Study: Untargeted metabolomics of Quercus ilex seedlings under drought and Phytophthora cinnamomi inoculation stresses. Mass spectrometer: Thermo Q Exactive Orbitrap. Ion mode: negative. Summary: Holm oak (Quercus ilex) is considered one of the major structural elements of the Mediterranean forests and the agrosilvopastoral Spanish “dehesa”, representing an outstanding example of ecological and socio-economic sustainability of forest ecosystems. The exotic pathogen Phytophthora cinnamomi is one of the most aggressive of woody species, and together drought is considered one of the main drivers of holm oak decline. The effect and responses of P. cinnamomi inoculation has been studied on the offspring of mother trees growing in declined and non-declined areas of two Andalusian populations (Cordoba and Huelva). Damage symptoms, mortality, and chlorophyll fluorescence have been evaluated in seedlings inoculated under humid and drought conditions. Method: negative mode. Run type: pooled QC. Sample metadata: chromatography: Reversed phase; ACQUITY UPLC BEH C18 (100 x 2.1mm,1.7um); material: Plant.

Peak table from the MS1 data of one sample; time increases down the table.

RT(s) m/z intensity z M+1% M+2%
216 646.1263 1.1e6 - - -
216 183.0297 1.0e6 - - -
216 676.0534 6.8e5 1 51 -
216 785.0847 6.5e5 - - -
216 697.0955 5.7e5 - - -
216 953.1409 5.6e5 2 103 -
217 575.1192 2.5e6 - - -
217 599.1165 1.8e6 1 38 8
217 203.0561 1.3e6 - - -
217 514.0383 3.6e6 2 49 -
217 433.0775 2.3e6 1 23 -
217 463.0884 2.3e6 1 25 -
217 479.0830 1.9e6 1 31 15
217 509.0933 1.5e6 1 26 -
217 327.0508 1.5e6 1 22 -
217 561.0652 1.1e6 1 24 -
217 437.1087 1.0e6 1 19 -
217 591.1144 9.2e5 - - -
217 531.0543 8.3e5 1 21 16
217 708.0783 6.7e5 2 66 -
217 345.0613 5.8e5 - - -
217 441.0823 5.5e5 - - -
217 389.1454 4.4e5 - - -
218 746.0943 4.3e6 2 76 -
218 745.1398 1.4e6 1 46 -
218 315.0722 7.7e5 - - -
218 483.0780 7.5e5 1 23 -
218 281.0302 7.4e5 - - -
218 686.0647 7.4e5 2 72 -
218 696.0726 4.9e5 - - -
218 403.1243 4.6e5 - - -
218 803.1102 4.5e5 2 78 -
219 652.1330 1.3e6 2 73 -
219 323.1344 9.3e5 - - -
220 169.0141 2.8e6 1 7 -
220 203.0826 2.6e6 1 10 -
220 429.1037 2.2e6 1 17 -
220 383.0981 1.1e6 1 18 -
220 419.1193 1.0e6 1 18 -
220 343.1032 1.0e6 - - -
